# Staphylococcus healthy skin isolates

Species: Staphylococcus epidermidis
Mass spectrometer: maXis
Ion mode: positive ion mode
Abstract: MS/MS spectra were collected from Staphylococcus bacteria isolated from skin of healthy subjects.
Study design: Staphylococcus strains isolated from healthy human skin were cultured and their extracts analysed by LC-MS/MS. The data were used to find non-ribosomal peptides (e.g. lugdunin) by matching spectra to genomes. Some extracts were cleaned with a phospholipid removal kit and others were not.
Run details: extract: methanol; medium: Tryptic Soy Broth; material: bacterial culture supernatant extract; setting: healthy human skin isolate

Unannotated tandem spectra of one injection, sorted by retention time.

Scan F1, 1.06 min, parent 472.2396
133.0632 6
166.0836 7
183.1123 7
187.1129 6
188.0709 16
199.1055 21
205.0955 19
211.1149 6
213.1602 10
215.1393 6
227.1035 26
229.1534 12
231.0900 12
242.1826 16
244.1026 6
244.1319 6
245.1105 6
246.1427 15
267.1311 15
340.1821 15
455.2186 11
472.2409 100

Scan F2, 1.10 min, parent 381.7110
110.0733 12
129.1017 25
136.0746 100
147.0424 10
156.0742 17
173.0900 11
181.0968 35
182.1030 10
207.1118 24
211.1285 13
215.1397 59
216.1386 10
235.1021 15
239.1155 12
239.1482 30
240.1344 25
270.1474 14
275.1009 14
292.1300 40
343.2223 8
373.6938 14
380.1938 64

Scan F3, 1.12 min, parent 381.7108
101.0703 11
110.0681 17
120.0787 8
130.0578 7
131.1152 6
136.0761 33
137.0833 8
156.0804 33
173.0899 9
181.0967 15
188.0645 17
215.1369 11
216.1357 9
239.1161 7
240.1264 12
257.1252 7
257.1577 6
270.1404 13
293.1400 9
364.1588 6
380.1914 100
381.7106 15

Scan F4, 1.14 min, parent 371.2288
110.0732 3
130.0508 6
130.0851 5
147.0737 9
147.1033 3
175.0859 3
187.1064 8
188.0640 3
197.1316 9
198.1356 3
199.1795 5
203.0994 7
206.0970 3
225.0987 3
227.1762 7
258.1456 4
271.1037 3
300.1923 4
302.1508 3
323.1670 3
369.1832 6
371.2272 100

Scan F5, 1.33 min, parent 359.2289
86.0967 14
133.0598 16
173.0961 6
183.1173 7
184.1499 8
199.1801 43
208.0981 14
225.1276 8
227.1004 7
227.1741 100
228.1348 6
228.1772 13
229.1125 8
242.1490 47
243.1431 8
244.1239 8
244.1626 8
246.1468 8
247.1247 10
340.1837 9
357.2117 21
359.2276 29

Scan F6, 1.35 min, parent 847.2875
229.1544 28
242.0837 5
244.1295 8
258.1054 6
259.1136 6
276.1347 14
282.1039 8
300.1409 5
310.1010 7
311.1014 5
328.1214 19
345.1546 11
429.1667 6
456.1779 8
457.1731 5
474.1883 15
603.2448 6
749.3107 11
750.3235 6
807.9595 6
808.0131 7
847.2856 100

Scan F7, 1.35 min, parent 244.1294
87.0981 14
116.0808 10
120.0850 23
123.0873 10
130.0466 21
130.0617 12
130.0867 11
147.1190 10
151.1443 10
171.1142 10
197.1212 13
198.1753 14
212.1490 10
214.1381 19
217.1364 18
221.1587 19
225.1138 12
226.1581 15
227.0883 21
229.1151 13
242.1821 12
244.1325 100

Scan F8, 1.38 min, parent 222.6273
84.0464 33
88.0374 25
115.0815 26
120.0772 14
128.0702 18
130.0508 45
131.0512 15
147.0715 16
147.1114 22
166.1006 15
173.1273 100
177.0929 18
183.1492 19
184.1012 12
185.1578 12
194.9975 14
199.1816 14
201.1248 24
207.0682 18
213.0764 14
214.1626 36
221.0918 18

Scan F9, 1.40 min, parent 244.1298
86.0980 17
98.0337 11
104.0541 10
110.0576 9
112.0687 8
112.0904 17
113.0692 9
129.1032 14
130.0547 9
147.0752 11
147.1102 12
175.1233 17
179.1317 10
183.1200 8
194.1378 11
211.1399 9
217.1250 14
226.1539 9
227.1459 8
229.1142 8
242.1985 8
244.1290 100

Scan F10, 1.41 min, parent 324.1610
102.0555 14
112.0828 12
116.0466 8
120.0822 26
129.1064 8
131.0838 9
133.0577 9
157.1136 13
177.0859 11
183.1524 20
189.0594 9
194.0901 10
213.0857 19
220.1037 9
226.1415 16
227.1153 12
229.1196 9
229.1571 61
255.1014 11
272.1335 100
273.1240 9
301.1473 19

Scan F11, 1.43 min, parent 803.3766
168.0635 4
181.1339 4
183.1485 4
230.1145 4
240.1344 8
244.1322 14
258.1066 4
258.1453 10
332.1466 11
333.1483 5
355.1621 6
373.1700 7
427.2126 4
444.2457 18
445.2446 7
472.2383 17
473.2298 4
569.2878 4
574.2846 4
575.2820 6
582.3340 4
803.3751 100

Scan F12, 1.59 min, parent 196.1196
93.0751 8
95.0624 10
98.0262 8
103.0534 14
105.0316 8
112.1156 4
120.0488 8
120.0812 100
121.0793 7
129.0975 6
147.1146 13
148.0737 8
148.1201 6
164.0823 5
166.0818 9
169.1315 8
169.1449 9
170.1396 8
177.0569 9
179.0881 6
180.0658 7
196.1226 17

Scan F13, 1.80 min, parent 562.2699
185.0950 8
187.1073 8
197.1315 8
201.1219 6
215.1040 10
215.1370 7
216.0969 6
244.1296 23
244.1649 7
245.0764 9
247.1400 6
316.1567 7
322.1733 14
331.1606 46
344.1455 12
429.2349 7
457.2262 6
544.2427 9
559.2727 9
559.3102 7
560.2998 11
562.2672 100

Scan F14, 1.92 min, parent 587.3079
116.0717 8
129.0988 8
203.1029 11
215.1383 100
216.1450 9
217.1178 33
218.1196 7
235.0907 9
235.1146 11
244.1286 20
245.1142 37
261.1175 7
338.1387 7
346.1600 8
354.1708 7
450.2312 10
455.2127 44
456.2118 13
458.2415 7
577.3131 7
585.3032 18
587.3043 33

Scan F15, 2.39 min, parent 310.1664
84.0834 2
104.0525 100
105.0551 8
106.0489 6
120.0804 5
129.1011 9
130.0504 3
147.0789 3
147.1128 9
181.0975 4
201.1079 4
217.1312 18
218.1364 3
226.1543 7
229.0969 3
244.1646 74
245.1255 6
245.1675 8
251.1190 3
279.1089 2
286.1694 5
310.1659 7

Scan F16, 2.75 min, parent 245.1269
86.0919 6
120.0696 3
130.0860 5
132.0862 7
134.0406 8
156.0755 11
158.0954 8
173.1138 10
174.1174 2
183.0906 9
188.9532 3
200.1632 6
245.1239 100

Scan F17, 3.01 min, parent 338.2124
86.0976 4
110.0713 6
116.0702 100
117.0716 6
164.1122 4
166.0620 9
178.1346 7
183.1487 4
209.1367 4
220.1053 9
223.1549 3
229.1460 3
233.1372 4
237.1326 38
238.1376 7
251.1451 4
261.1345 12
262.1524 3
279.1372 5
305.2031 4
324.2222 4
332.2140 3

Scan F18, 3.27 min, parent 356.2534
116.0684 33
118.0890 36
137.1323 31
146.1011 32
147.0709 42
166.0837 31
183.1627 33
209.1009 30
211.1802 71
213.1046 45
217.0858 37
218.1005 36
225.1228 30
226.0804 34
226.1137 43
230.1549 31
233.1610 29
239.1785 40
240.1606 38
243.1702 100
254.1832 45
279.1369 31

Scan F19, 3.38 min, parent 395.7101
86.0958 10
116.0682 15
120.0822 20
197.1280 18
207.1166 10
215.1347 14
217.1320 49
229.1536 100
230.1613 13
231.1578 14
233.1291 26
245.1272 43
246.1280 17
252.1427 12
257.1338 11
261.1215 37
273.1200 17
286.1776 23
300.1528 10
330.6806 10
350.2282 10
383.2235 14

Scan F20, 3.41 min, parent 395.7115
86.0984 25
116.0638 18
132.1026 12
175.0801 10
197.1288 9
211.1444 9
215.1356 14
217.1361 17
227.1038 8
229.1539 100
237.1270 35
245.1237 11
247.1082 8
252.1517 17
261.1145 8
266.1065 8
268.1642 8
279.1554 9
350.2167 13
351.2208 11
376.2004 13
377.1947 10

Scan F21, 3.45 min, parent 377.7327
86.0910 6
116.0595 6
120.0778 6
180.0788 11
183.1477 9
184.1431 7
194.1664 6
195.1443 9
197.1064 10
197.1271 22
217.1261 11
223.1411 12
229.1511 100
230.1517 12
237.1718 10
254.1974 12
263.1353 6
282.1911 22
283.1952 6
290.1400 10
297.1930 9
334.1444 6

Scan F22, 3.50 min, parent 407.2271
120.0730 8
137.1089 9
166.0915 22
169.1375 13
183.0630 10
193.0960 35
199.1329 11
200.1577 10
215.1398 100
216.0730 10
216.1394 25
217.1308 8
223.0884 11
227.1033 12
227.1262 8
236.1044 8
244.1249 16
251.1670 9
261.1344 10
303.1735 8
373.1656 9
405.1913 8

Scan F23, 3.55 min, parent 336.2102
86.0971 19
120.0798 100
126.0587 8
132.1010 92
133.0899 9
141.0675 9
166.0891 10
167.1181 16
169.1185 26
171.1500 57
195.0859 9
195.1357 10
197.1270 14
199.1401 47
245.1242 20
263.1182 12
268.1991 16
279.1752 9
294.1780 10
296.1961 16
314.1909 16
315.1705 8

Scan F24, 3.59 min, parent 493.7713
116.0699 100
117.0731 19
136.0719 26
171.1496 14
183.1494 16
215.1476 12
217.1341 33
229.1542 53
233.1310 15
235.1517 23
244.1210 9
252.1354 8
261.1199 12
263.1339 21
264.1429 11
337.2264 26
338.2241 12
363.2148 9
365.2109 15
377.1782 11
383.2205 16
399.1992 16

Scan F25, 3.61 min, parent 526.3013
116.0679 10
136.0751 7
156.0806 4
169.1299 6
171.0925 19
199.0846 6
215.1374 27
227.1538 14
229.1521 23
230.1556 4
239.1529 5
244.1241 5
244.1376 6
268.1437 9
284.1735 6
312.1685 29
395.2313 17
409.2153 4
413.2249 8
523.3009 13
524.2863 9
526.3022 100

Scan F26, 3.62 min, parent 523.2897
116.0713 36
120.0817 16
169.0624 16
171.0939 37
181.1001 20
197.1266 25
211.1457 21
212.1471 17
215.1386 54
217.1342 31
218.1324 23
229.1540 100
244.1306 27
245.1202 46
247.1292 19
268.1418 19
279.1613 23
284.1314 19
312.1724 28
313.1540 19
395.2384 27
523.2855 63

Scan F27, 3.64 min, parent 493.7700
116.0698 100
132.1006 13
142.1210 12
155.0832 17
169.1360 15
180.1147 12
183.1508 24
213.0887 14
217.1338 21
226.1081 13
229.1177 29
229.1504 38
234.1147 15
235.1482 22
236.1416 14
245.1073 28
252.1412 13
263.1352 38
287.1340 17
337.0746 12
485.0166 12
491.2737 19

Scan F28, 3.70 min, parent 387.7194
116.0662 13
116.9930 10
120.0583 9
155.0931 9
156.1736 9
186.0896 15
203.1171 9
215.1422 22
217.1271 9
219.1535 8
229.1534 100
230.1585 11
245.1392 20
261.1475 12
280.2039 8
285.1330 9
294.1764 8
302.1553 24
314.1764 8
328.2104 8
357.1707 9
386.1707 9

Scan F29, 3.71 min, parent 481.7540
116.0722 83
120.0795 77
169.1279 30
183.1489 33
195.1115 43
199.1136 52
215.1403 44
217.1283 31
223.1111 100
229.1228 37
229.1486 95
230.1133 58
231.1711 35
237.1330 30
244.1328 37
245.1230 55
248.1363 28
312.1964 33
322.1761 26
323.1783 34
448.2492 28
478.3162 27

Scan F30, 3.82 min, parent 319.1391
112.0224 16
147.0370 14
156.0914 19
201.1210 17
205.0876 16
218.0904 21
220.0818 22
220.9612 15
231.0656 24
231.1188 29
232.1244 26
247.1453 21
273.1339 19
277.1205 25
278.1255 15
301.1902 21
305.1931 15
319.1407 100

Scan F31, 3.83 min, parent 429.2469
110.0786 26
116.0665 43
160.0823 29
171.0663 19
171.0926 42
183.1389 20
186.0895 21
198.1234 23
205.1435 22
215.1086 27
215.1411 40
227.1510 32
229.1641 20
244.1315 40
265.1641 20
294.1857 28
298.1336 23
298.1763 65
299.1762 35
316.1699 51
395.1821 21
429.2467 100

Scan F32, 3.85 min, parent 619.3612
116.0702 51
185.1669 25
213.1606 62
215.1411 23
227.1017 75
229.1255 32
229.1534 86
231.1691 25
244.1234 30
245.1221 60
269.9375 33
289.9370 26
312.2203 25
326.2033 25
342.1764 58
344.1829 100
349.9661 27
393.9757 28
475.9834 28
540.0148 35
583.3271 38
617.3239 26

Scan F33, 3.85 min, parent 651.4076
211.1502 26
212.1018 16
215.1351 100
216.1246 21
229.1546 51
230.1132 52
230.1510 17
244.1306 92
245.1253 20
263.1337 29
296.2011 16
326.2049 30
328.2229 25
344.1740 15
400.1978 21
409.2818 17
437.2751 18
440.2535 27
455.2515 23
464.2274 17
486.2731 15
648.2756 20

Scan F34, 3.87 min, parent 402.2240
98.0683 7
100.0747 9
116.0689 15
144.0978 8
169.1342 12
197.1251 11
199.1136 6
201.1298 5
211.1730 8
215.1409 6
243.1335 100
244.1370 17
245.1325 7
257.1412 16
291.1923 7
311.1432 6
358.1941 7
381.1647 6
387.1407 6
400.2031 7
400.2389 11
402.2225 64

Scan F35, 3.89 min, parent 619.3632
169.1286 30
183.1493 28
211.1454 28
212.1050 24
213.1600 65
229.1555 50
244.1241 37
245.1256 98
312.2245 100
326.2039 25
342.1825 45
344.1814 88
345.1860 50
351.9577 26
366.1267 31
393.9662 30
455.2782 28
472.2458 29
476.0045 37
477.9892 30
540.0004 45
583.3190 42

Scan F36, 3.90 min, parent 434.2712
116.0679 63
120.0674 22
132.1048 30
182.0937 18
187.0160 16
193.0860 19
195.1180 38
200.0977 16
201.0582 16
227.0666 16
243.1300 20
255.1300 23
262.1438 16
275.0980 15
292.1007 16
296.1981 100
325.1905 17
342.1189 21
376.2277 15
395.2638 34
406.1385 20
432.1724 17

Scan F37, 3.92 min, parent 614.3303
116.0705 49
183.1505 56
211.1425 68
212.1489 19
215.1370 20
229.1454 43
230.1163 20
243.1302 18
245.1257 51
261.1312 91
262.1411 17
289.1269 100
298.2028 19
326.1675 20
326.2097 81
344.1764 49
360.2000 23
499.2660 38
500.2749 18
611.3064 25
612.2782 23
614.3324 21

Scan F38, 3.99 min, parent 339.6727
86.0895 10
116.0696 100
132.1031 6
143.1136 6
184.0971 7
193.1260 7
211.1439 7
225.0304 7
229.1532 12
230.0482 8
232.1189 8
239.1312 6
240.0417 11
242.0980 7
244.1187 6
255.0862 6
258.0307 9
258.0603 40
281.1000 6
325.1381 35
326.1418 20
338.1351 8

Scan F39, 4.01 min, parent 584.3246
116.0696 18
169.1037 16
183.1366 17
183.1501 15
187.1065 16
211.1408 38
217.1326 16
229.1585 28
231.1213 79
232.1249 12
245.1233 12
259.1192 100
263.1348 12
326.2054 83
327.2093 36
344.1848 18
356.1720 29
360.1888 34
441.2672 13
469.2592 69
470.2434 16
584.3221 43

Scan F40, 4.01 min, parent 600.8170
116.0721 16
155.0803 13
183.1488 16
209.1274 15
216.1426 13
229.1555 100
230.1147 18
245.1202 14
263.1415 26
269.1444 12
286.1782 25
302.1521 14
312.1581 15
326.2152 17
344.1839 21
360.1793 14
383.2349 25
384.2171 18
392.2365 14
411.2263 26
574.2900 19
599.2877 15

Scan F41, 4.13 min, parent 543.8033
116.0701 100
117.0734 6
166.0947 5
167.0564 5
183.1442 4
202.0588 4
211.1407 10
227.1102 5
229.1553 24
230.1545 5
233.1332 10
245.0995 14
261.1275 5
326.2120 8
337.1678 9
342.1926 7
358.1850 5
365.2258 5
413.9359 5
424.1935 5
444.2794 5
499.2554 5

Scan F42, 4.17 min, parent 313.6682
116.0707 82
119.0932 6
136.9299 8
160.0533 19
178.0626 7
183.1528 13
184.0820 6
185.1376 5
188.0450 9
188.0622 6
200.1633 11
206.0561 32
215.1450 8
239.1310 7
255.1104 9
273.1035 19
273.1340 100
274.1399 21
295.2322 7
296.2203 6
301.1283 51
302.1289 14

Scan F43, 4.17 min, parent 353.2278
93.0382 6
124.0978 7
201.1398 8
215.1261 8
237.0995 12
244.1550 3
257.1487 5
270.0650 7
290.7825 3
291.3258 3
306.1396 9
309.1070 6
309.1390 10
323.2032 7
351.1769 13
351.2080 7
353.2285 100

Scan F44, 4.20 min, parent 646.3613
116.0703 6
160.1106 6
194.0591 6
199.1154 5
207.0916 5
211.1456 5
229.1523 11
244.1400 6
245.1213 6
259.1808 14
263.1384 37
284.1304 6
287.1743 8
348.1965 7
360.1936 100
361.2001 18
362.1947 9
380.1640 5
389.2087 5
460.2744 5
526.3398 5
646.3584 20

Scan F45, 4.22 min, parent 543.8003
91.0525 4
116.0695 100
117.0764 5
195.1187 5
211.1439 7
213.1098 9
229.1220 6
229.1545 26
230.1496 5
233.1324 11
234.1425 12
245.1100 6
261.1281 7
326.2051 7
337.1609 4
358.2033 6
360.1914 6
376.2043 4
393.1697 4
393.2595 5
418.2143 4
541.3458 4

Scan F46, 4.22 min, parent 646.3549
229.1254 17
229.1522 27
230.1144 25
231.0434 13
245.1156 27
264.1391 15
312.0464 14
316.1366 13
348.1853 14
358.1686 16
360.1949 100
361.1879 24
383.2284 15
383.2510 14
409.1766 16
455.2307 13
465.0849 13
468.7572 13
489.2500 13
644.3142 13
644.3505 13
646.3578 20

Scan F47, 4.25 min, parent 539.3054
116.0716 100
197.1239 27
203.1051 26
213.0550 30
215.1404 71
229.1520 65
244.1327 36
245.1278 60
255.1135 36
261.1958 27
264.0817 30
265.0801 29
266.1036 26
266.1275 44
281.1399 55
306.1636 25
308.1326 25
315.1089 27
335.1736 27
373.1904 31
443.1048 32
473.2274 29

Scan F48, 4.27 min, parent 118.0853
91.3228 5
118.0881 100

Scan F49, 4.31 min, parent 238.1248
105.0235 5
117.0921 4
154.0774 4
191.1277 3
206.0886 5
238.1250 100

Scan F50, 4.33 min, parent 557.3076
116.0770 21
139.0852 29
148.0692 30
164.0289 25
169.0645 20
195.1137 20
200.1373 20
211.1503 21
236.2926 26
245.1154 100
261.1626 24
263.1355 55
300.9923 21
360.1891 68
361.1838 21
384.2222 27
427.2749 24
440.1297 24
457.2466 33
475.2278 25
538.3207 21
555.3154 30

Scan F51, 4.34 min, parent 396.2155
160.0433 12
178.1335 12
180.0392 15
182.1161 12
183.1538 34
188.0700 16
215.0441 12
229.1575 100
230.1298 11
231.0998 11
231.1253 40
242.0815 17
244.0901 13
258.0603 12
259.0578 12
273.1383 19
296.0305 10
304.1436 26
310.1567 11
325.1333 32
353.1340 43
394.1641 12

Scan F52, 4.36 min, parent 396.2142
166.0861 8
166.1239 9
183.1494 22
212.0641 8
229.1545 100
230.1559 29
231.1174 9
240.0548 14
258.0404 9
258.0581 11
279.1189 8
283.1617 11
286.1579 9
299.2647 9
325.1459 55
331.1215 11
337.1446 8
352.1974 10
353.1375 41
366.1747 12
394.1364 13
394.2042 11

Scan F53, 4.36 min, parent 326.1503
159.1422 31
168.0661 26
185.0735 89
185.1595 37
186.0768 29
192.0878 20
193.9805 27
195.0456 40
212.1292 25
213.0514 45
213.0721 100
213.1610 45
227.1487 45
244.1312 23
279.1810 42
285.2812 48
286.1570 20
292.1290 29
299.1367 30
307.1410 28
310.1838 21
321.0611 28

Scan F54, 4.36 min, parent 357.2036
129.0526 24
155.0629 32
167.0580 54
179.0535 29
191.1689 24
211.1770 25
228.1971 33
229.1556 100
230.1504 22
238.1608 30
243.1663 28
244.1741 22
247.1018 27
264.0842 26
264.1236 27
275.0984 29
292.1107 46
305.1819 32
310.1175 86
328.1194 23
338.1115 84
339.1120 27

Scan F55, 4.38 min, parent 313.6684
116.0700 100
117.0714 7
155.1815 4
167.0893 5
183.1520 14
188.0470 9
205.0728 14
206.0544 14
211.1682 5
216.1005 4
217.0673 7
231.1161 10
231.1391 6
260.0977 5
273.1323 66
274.1391 14
294.2568 6
301.1293 31
302.0966 5
302.1335 13
307.1147 5
312.1377 8

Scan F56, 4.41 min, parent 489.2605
116.0696 46
117.0722 18
142.0554 26
155.0843 23
169.1022 23
217.1293 24
229.1192 19
229.1512 100
230.1132 18
243.1368 20
247.1459 23
286.1730 27
310.2007 20
323.1698 50
343.1815 21
351.1721 61
383.2146 33
383.2462 28
384.2346 24
399.1475 29
399.2191 26
448.2198 20

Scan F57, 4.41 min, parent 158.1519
130.0589 28
158.1547 100

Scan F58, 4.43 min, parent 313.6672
86.0996 12
106.0496 9
116.0450 14
116.0704 44
151.1522 9
183.1384 10
186.1200 9
188.0306 11
189.0900 8
194.1348 12
201.1215 9
205.0725 15
206.0543 22
231.1233 20
240.1355 13
253.2287 12
273.1365 100
289.1292 9
295.2279 11
301.1307 12
302.1308 16
307.0619 10

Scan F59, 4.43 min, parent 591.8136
116.0738 18
185.1209 12
227.1044 11
229.1539 48
237.1255 10
243.0951 16
244.1396 10
245.1110 100
266.1245 14
293.1740 12
296.1642 10
327.2141 12
331.1623 18
342.1929 19
366.1732 14
374.1754 10
387.2437 11
433.1764 14
435.2469 10
437.2481 11
456.1460 16
584.3239 11

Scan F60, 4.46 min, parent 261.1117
86.0962 71
158.0715 34
190.9628 23
219.1099 100
259.1622 13
